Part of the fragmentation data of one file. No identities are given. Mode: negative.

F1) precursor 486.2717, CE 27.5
(130.087 100)|(486.272 84)|(59.013 19)|(71.013 8)|(101.023 5)

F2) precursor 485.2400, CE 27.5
(59.013 100)|(485.240 92)|(71.013 23)|(73.028 21)|(101.023 16)|(263.166 10)|(83.013 6)|(113.024 6)|(111.081 5)|(443.229 5)|(89.023 5)|(467.229 5)

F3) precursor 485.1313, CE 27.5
(177.019 100)|(133.029 11)|(178.022 5)|(485.131 5)

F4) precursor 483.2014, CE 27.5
(59.013 100)|(75.008 77)|(483.196 57)|(152.995 50)|(78.958 31)|(442.282 28)|(71.013 26)|(285.041 22)|(61.987 21)|(85.028 16)|(169.123 14)|(73.028 11)|(135.080 11)|(113.024 10)|(447.099 10)|(71.049 10)|(101.023 10)|(465.177 9)

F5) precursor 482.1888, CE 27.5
(61.987 100)|(59.013 19)|(101.023 10)|(73.028 9)|(71.013 7)

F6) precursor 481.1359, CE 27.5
(163.039 100)|(119.049 95)|(319.083 94)|(481.137 45)|(93.034 35)|(137.024 27)|(59.013 23)|(155.034 20)|(71.013 18)|(101.023 13)|(91.003 12)|(89.023 12)|(111.044 10)|(145.029 10)|(113.024 9)|(72.992 7)|(320.086 7)|(179.107 7)

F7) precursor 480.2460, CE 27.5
(61.987 100)

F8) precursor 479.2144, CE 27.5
(91.003 100)|(59.013 85)|(71.013 66)|(89.023 65)|(72.992 55)|(101.023 49)|(75.008 39)|(113.024 34)|(221.119 31)|(85.028 29)|(171.102 27)|(225.114 21)|(161.045 20)|(119.034 16)|(87.008 16)|(88.987 14)|(73.028 11)|(90.019 11)

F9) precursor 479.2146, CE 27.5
(61.987 100)|(75.008 72)|(59.013 70)|(89.023 31)|(71.013 31)|(91.003 22)|(101.023 17)|(72.992 15)|(171.102 13)|(113.024 12)|(119.034 10)|(225.113 10)|(85.028 9)|(88.987 5)|(87.008 5)|(73.028 5)|(161.045 5)|(179.056 5)

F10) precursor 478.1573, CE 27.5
(61.987 100)|(59.013 12)|(418.170 8)|(71.013 5)|(75.008 5)|(101.023 5)|(89.023 4)

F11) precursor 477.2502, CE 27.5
(59.013 100)|(477.249 60)|(435.239 29)|(417.228 29)|(71.013 22)|(101.024 15)|(73.028 12)|(85.028 8)|(113.023 8)|(343.251 7)|(89.023 6)|(75.008 6)|(96.959 5)|(418.233 4)|(436.242 4)

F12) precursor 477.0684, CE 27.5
(301.036 100)|(139.003 30)|(302.041 15)|(181.014 15)|(151.003 15)|(140.011 14)|(111.008 13)|(477.069 12)|(113.023 10)|(255.030 9)|(273.041 8)|(257.046 8)|(283.025 8)|(178.998 7)|(125.024 6)|(85.028 6)|(153.019 6)|(107.013 5)

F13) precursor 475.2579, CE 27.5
(59.013 100)|(71.013 7)|(371.245 7)|(431.265 7)|(327.255 6)|(101.023 5)|(475.261 5)

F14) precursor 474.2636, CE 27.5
(78.958 100)|(474.263 58)|(171.006 20)|(152.995 19)|(96.969 9)

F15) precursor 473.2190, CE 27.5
(59.013 100)

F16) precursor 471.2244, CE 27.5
(59.013 100)

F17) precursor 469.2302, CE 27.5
(409.208 100)|(263.150 52)|(59.013 47)|(101.023 32)|(71.013 30)|(73.028 15)|(85.028 15)|(113.024 14)|(161.045 12)|(410.212 11)|(83.013 9)|(75.008 8)|(89.023 6)|(99.008 6)|(61.987 6)

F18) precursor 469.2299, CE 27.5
(409.208 100)|(263.150 65)|(59.013 56)|(101.023 42)|(71.013 29)|(85.028 19)|(73.028 17)|(113.023 14)|(410.212 14)|(83.013 12)|(161.045 11)|(99.008 5)|(264.154 5)|(268.038 4)

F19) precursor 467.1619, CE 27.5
(96.959 100)|(467.160 61)|(59.013 19)|(61.987 10)|(89.023 5)|(407.226 4)

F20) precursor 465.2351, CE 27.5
(59.013 100)|(89.023 17)|(71.013 14)|(405.214 11)|(179.056 11)|(119.034 7)|(101.023 6)|(113.024 5)

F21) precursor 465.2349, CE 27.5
(59.013 100)|(71.013 23)|(405.213 22)|(243.160 18)|(89.023 18)|(101.023 12)|(113.024 8)|(85.028 7)|(119.034 5)

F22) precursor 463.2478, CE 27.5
(295.228 100)|(463.245 78)|(78.958 28)|(59.013 24)|(194.988 24)|(195.139 20)|(110.984 20)|(277.218 19)|(167.011 18)|(217.003 14)|(209.118 14)|(149.000 9)|(296.232 9)|(185.022 6)|(61.987 6)|(445.224 6)

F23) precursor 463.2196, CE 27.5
(209.118 100)|(227.129 19)|(253.093 14)|(210.122 7)|(59.013 6)|(83.049 5)|(301.035 4)|(71.013 4)

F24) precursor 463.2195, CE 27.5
(59.013 100)|(403.198 17)|(89.023 12)|(71.013 8)|(119.034 7)|(101.023 7)|(113.023 4)

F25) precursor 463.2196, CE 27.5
(209.118 100)|(227.129 14)|(253.093 12)|(210.122 7)|(59.013 7)|(83.049 5)|(163.112 4)

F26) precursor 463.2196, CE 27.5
(209.118 100)|(227.129 17)|(253.093 13)|(210.122 7)|(83.049 5)|(59.013 5)

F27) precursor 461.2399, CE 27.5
(71.013 100)|(101.023 73)|(59.013 64)|(161.045 63)|(315.182 48)|(461.240 45)|(85.028 44)|(73.028 35)|(113.024 33)|(89.023 25)|(83.013 20)|(285.041 14)|(99.008 14)|(163.061 11)|(103.039 10)|(119.034 10)|(125.024 9)|(143.034 8)

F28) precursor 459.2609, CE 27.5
(59.013 100)|(71.013 9)|(417.250 8)|(101.023 7)|(399.239 5)|(113.024 4)

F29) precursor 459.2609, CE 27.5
(59.013 100)|(284.033 31)|(255.030 29)|(283.025 21)|(307.192 18)|(325.203 13)|(71.013 8)|(209.118 8)|(399.239 6)|(101.023 6)|(113.024 6)|(89.023 6)|(75.008 5)|(285.040 5)|(297.042 5)|(312.157 5)|(85.028 4)|(381.227 4)

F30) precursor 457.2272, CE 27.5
(115.920 100)|(116.928 6)|(116.920 6)|(172.954 6)|(99.925 5)|(457.227 5)

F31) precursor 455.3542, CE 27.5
(455.354 100)|(59.013 1)|(250.896 1)|(301.313 1)

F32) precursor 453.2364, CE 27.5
(87.044 100)|(59.013 65)|(103.039 24)|(305.161 10)|(393.214 5)

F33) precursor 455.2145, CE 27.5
(395.193 100)|(59.013 67)|(249.135 64)|(101.023 43)|(71.013 33)|(73.028 17)|(85.028 17)|(113.024 16)|(83.013 12)|(396.197 11)|(161.045 11)|(99.008 7)|(89.023 5)|(250.138 5)

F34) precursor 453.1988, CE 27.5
(59.013 100)|(120.996 32)|(71.013 22)|(333.156 10)|(175.097 6)|(291.146 5)|(229.108 5)|(101.023 4)|(273.136 4)

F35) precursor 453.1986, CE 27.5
(59.013 100)|(71.013 21)|(120.996 17)|(333.156 9)|(101.023 5)|(175.097 5)|(229.108 5)|(291.146 4)

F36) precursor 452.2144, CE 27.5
(61.987 100)|(59.013 19)

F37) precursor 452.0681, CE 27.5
(83.049 100)|(225.161 44)|(81.033 37)|(113.024 24)|(59.013 21)|(433.319 21)|(333.230 15)|(224.177 15)|(85.028 14)|(125.071 11)|(207.150 11)|(71.013 10)|(391.047 8)|(434.322 8)|(143.082 6)|(226.164 6)|(276.035 6)|(75.008 6)

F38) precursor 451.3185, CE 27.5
(59.013 100)|(391.297 42)|(83.049 11)|(392.300 6)

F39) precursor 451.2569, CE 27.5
(59.013 100)|(391.234 46)|(61.987 33)|(71.013 25)|(101.023 21)|(89.023 18)|(161.045 13)|(113.024 12)|(85.028 10)|(119.034 8)|(75.008 5)|(392.237 5)|(73.028 4)

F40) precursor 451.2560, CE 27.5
(59.013 100)|(391.234 21)|(61.987 13)|(71.013 8)|(101.023 6)|(161.045 5)|(89.023 5)

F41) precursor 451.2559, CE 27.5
(59.013 100)|(391.234 42)|(71.013 15)|(101.023 12)|(89.023 9)|(61.987 7)|(113.024 7)|(161.045 7)|(85.029 6)|(392.238 5)|(75.008 4)

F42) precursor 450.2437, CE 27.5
(61.987 100)|(59.013 20)|(71.013 5)|(89.023 5)

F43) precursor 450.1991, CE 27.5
(61.987 100)|(59.013 21)|(71.013 5)|(89.023 5)|(390.220 5)

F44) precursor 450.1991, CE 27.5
(61.987 100)|(59.013 21)|(71.013 5)|(89.023 5)|(390.220 5)

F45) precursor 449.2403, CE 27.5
(59.013 100)|(389.219 50)|(71.013 32)|(161.045 30)|(101.023 22)|(113.024 16)|(286.041 14)|(89.023 14)|(85.028 13)|(287.046 13)|(285.040 12)|(61.987 9)|(73.028 9)|(390.222 7)|(119.034 5)|(284.033 5)|(99.008 4)|(125.024 4)

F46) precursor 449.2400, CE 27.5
(59.013 100)|(71.013 5)|(389.219 5)

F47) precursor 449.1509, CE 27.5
(449.151 100)|(78.958 51)|(80.974 30)|(385.179 22)|(62.963 21)|(59.013 18)|(355.168 16)|(149.000 12)|(205.159 7)|(242.983 5)|(389.219 2)|(386.184 2)

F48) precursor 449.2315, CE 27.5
(152.995 100)|(78.958 50)|(449.231 17)|(59.013 11)|(96.969 7)|(171.006 5)|(116.928 4)

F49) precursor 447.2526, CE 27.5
(279.233 100)|(447.252 11)|(280.237 11)|(78.958 6)|(110.984 5)

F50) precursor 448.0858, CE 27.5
(270.049 100)|(272.054 81)|(271.051 65)|(59.013 58)|(113.024 57)|(285.039 48)|(286.044 47)|(269.046 43)|(85.028 30)|(114.027 24)|(71.013 23)|(151.003 16)|(284.033 14)|(115.028 13)|(175.025 13)|(75.008 12)|(99.008 10)|(89.023 10)

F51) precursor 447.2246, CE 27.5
(59.013 100)|(387.203 60)|(71.013 32)|(89.023 28)|(101.023 25)|(161.045 19)|(113.024 16)|(225.150 12)|(119.034 11)|(85.028 8)|(388.206 8)|(73.028 6)|(179.056 6)

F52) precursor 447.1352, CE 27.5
(447.135 100)|(78.958 41)|(149.000 19)|(285.040 3)|(59.013 3)|(431.104 3)|(96.969 3)|(179.011 2)|(284.032 2)|(158.925 2)|(205.159 2)

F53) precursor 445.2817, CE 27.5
(59.013 100)|(269.046 60)|(113.024 16)|(311.223 15)|(96.959 10)|(85.028 9)|(270.049 7)|(71.013 5)

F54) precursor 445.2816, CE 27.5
(59.013 100)|(269.046 52)|(113.023 13)|(311.223 13)|(85.028 8)|(270.049 6)|(71.013 5)

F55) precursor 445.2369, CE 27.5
(277.218 100)|(445.237 26)|(78.958 18)|(167.011 17)|(110.984 14)|(278.221 11)

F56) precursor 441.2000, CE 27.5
(381.177 100)|(235.119 51)|(59.013 44)|(101.023 25)|(71.013 23)|(113.024 13)|(85.028 11)|(382.181 10)|(161.045 10)|(73.028 9)|(83.013 7)|(89.023 4)

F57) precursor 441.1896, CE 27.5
(381.177 100)|(441.189 79)|(59.013 54)|(71.013 36)|(101.023 31)|(249.134 22)|(89.023 17)|(75.008 14)|(113.023 13)|(85.028 12)|(131.034 11)|(61.987 9)|(382.179 9)|(73.028 9)|(72.992 8)|(118.980 7)|(227.139 6)|(87.008 6)

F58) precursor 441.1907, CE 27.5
(441.191 100)|(59.013 6)|(158.857 5)|(64.996 4)|(91.041 4)

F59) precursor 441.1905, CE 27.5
(441.190 100)|(59.013 11)|(75.008 6)|(89.024 4)|(146.810 4)|(101.023 4)|(71.012 3)|(108.021 3)

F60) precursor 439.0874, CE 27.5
(96.969 100)|(96.959 94)|(78.958 48)

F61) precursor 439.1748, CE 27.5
(439.174 100)|(59.013 40)|(71.013 21)|(101.023 9)|(89.023 7)|(161.044 7)|(217.144 7)|(113.024 6)|(87.008 6)|(75.008 6)|(85.028 6)|(73.028 5)|(99.008 5)|(61.987 4)|(96.959 4)|(83.013 4)|(114.055 3)|(307.176 3)

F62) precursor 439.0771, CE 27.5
(96.959 100)|(96.969 52)|(78.958 19)

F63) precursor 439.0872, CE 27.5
(96.969 100)|(96.959 91)|(78.958 46)

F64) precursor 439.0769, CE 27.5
(96.959 100)|(96.968 89)|(78.958 39)

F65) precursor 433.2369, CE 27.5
(152.995 100)|(78.958 72)|(433.237 16)|(96.969 5)

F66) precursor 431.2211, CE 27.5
(152.995 100)|(78.958 54)|(431.221 8)|(96.969 6)|(171.006 4)

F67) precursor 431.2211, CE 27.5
(152.995 100)|(78.958 71)|(431.221 14)|(96.969 6)

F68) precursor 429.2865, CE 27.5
(59.013 100)|(295.228 15)

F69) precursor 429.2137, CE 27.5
(59.013 100)|(89.023 17)|(71.013 14)|(101.024 8)|(113.024 7)|(119.034 6)|(75.008 6)|(223.134 4)

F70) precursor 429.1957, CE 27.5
(115.920 100)|(116.928 6)|(116.920 6)|(429.195 6)|(172.954 5)|(99.925 5)

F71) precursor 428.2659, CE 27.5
(428.266 100)|(75.008 83)|(72.992 15)|(59.013 12)|(158.118 6)|(156.103 5)|(215.071 4)

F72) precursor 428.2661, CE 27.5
(428.266 100)|(75.008 84)|(72.992 16)|(215.072 9)|(59.013 5)|(201.092 4)

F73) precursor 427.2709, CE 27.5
(59.013 100)|(293.213 7)

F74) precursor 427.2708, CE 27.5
(59.013 100)|(293.213 10)

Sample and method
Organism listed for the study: Causonis japonica
Instrument: Q Exactive
Title: Reference metabolome of Causonis japonica, several tissues, redundant spectra removed
